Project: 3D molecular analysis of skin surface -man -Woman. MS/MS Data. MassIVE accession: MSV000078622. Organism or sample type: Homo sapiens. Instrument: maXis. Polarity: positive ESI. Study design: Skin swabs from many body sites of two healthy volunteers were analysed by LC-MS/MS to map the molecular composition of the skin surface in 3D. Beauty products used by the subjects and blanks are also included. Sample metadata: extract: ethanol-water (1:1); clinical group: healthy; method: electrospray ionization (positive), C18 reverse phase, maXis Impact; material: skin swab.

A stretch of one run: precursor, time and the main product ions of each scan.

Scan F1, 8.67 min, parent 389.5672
314.329; 398
313.313; 775
256.291; 507
255.264; 702
202.211; 355
198.241; 369
197.229; 999
174.054; 333
167.175; 333
156.184; 340
155.175; 355
141.163; 652
127.146; 709
119.104; 362
117.088; 319
113.132; 333
111.113; 340
97.103; 326

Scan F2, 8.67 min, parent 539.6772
537.516; 605
520.475; 999
413.267; 633
403.121; 619
347.296; 675
301.205; 619
277.070; 605
273.264; 577
272.262; 577
267.244; 633
266.290; 943
263.279; 718
263.241; 563
254.129; 718
252.267; 633
252.116; 746
191.175; 647
135.012; 647

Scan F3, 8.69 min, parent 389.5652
313.308; 143
296.894; 164
279.159; 297
255.267; 391
202.064; 147
201.925; 154
197.223; 154
167.031; 450
165.159; 150
150.956; 143
150.021; 164
149.022; 999
141.171; 150
128.968; 150
125.965; 230
117.088; 171
113.130; 143
81.883; 164

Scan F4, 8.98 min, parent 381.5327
379.199; 799
343.124; 581
341.228; 600
327.832; 908
315.995; 436
315.016; 545
303.358; 490
293.756; 109
286.736; 781
282.282; 999
184.117; 472
167.148; 709
151.145; 618
141.081; 182
116.033; 218

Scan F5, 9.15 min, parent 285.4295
275.262; 146
272.821; 110
266.128; 171
258.246; 187
257.248; 999
244.103; 166
240.232; 158
230.991; 227
226.154; 183
225.131; 195
219.209; 154
201.183; 231
173.148; 195
139.108; 166
127.076; 142
117.090; 162
103.077; 187

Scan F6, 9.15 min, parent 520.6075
518.968; 493
517.877; 563
517.376; 591
506.455; 563
505.441; 999
503.908; 577
451.338; 690
416.981; 619
382.985; 577
363.167; 577
342.213; 493
330.847; 633
314.997; 591
227.205; 760
210.997; 704
175.139; 774
136.009; 521
122.093; 619

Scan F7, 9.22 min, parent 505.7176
503.411; 731
463.045; 597
435.360; 641
372.436; 656
371.412; 761
368.190; 701
332.910; 597
329.033; 611
314.376; 611
313.361; 671
305.046; 656
260.994; 611
255.311; 954
243.988; 656
226.991; 611
200.069; 716
127.165; 775
113.151; 999

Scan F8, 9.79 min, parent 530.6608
528.546; 822
528.424; 666
528.359; 627
527.546; 764
527.409; 725
525.305; 627
511.395; 725
488.100; 686
486.062; 705
461.026; 764
412.232; 627
363.249; 999
315.071; 646
271.044; 764
254.853; 587
249.246; 901
231.281; 842
142.964; 705

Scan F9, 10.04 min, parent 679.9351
678.396; 467
678.269; 456
676.727; 619
676.257; 500
673.248; 467
658.688; 445
653.707; 999
653.269; 478
644.042; 489
638.334; 586
623.666; 478
503.441; 434
488.509; 434
449.101; 478
409.444; 576
354.173; 434
159.036; 640
133.055; 543

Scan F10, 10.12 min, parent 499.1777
463.720; 289
454.918; 310
454.787; 162
431.340; 471
389.224; 211
363.278; 373
321.177; 352
295.226; 162
227.168; 999
159.120; 267
157.097; 274
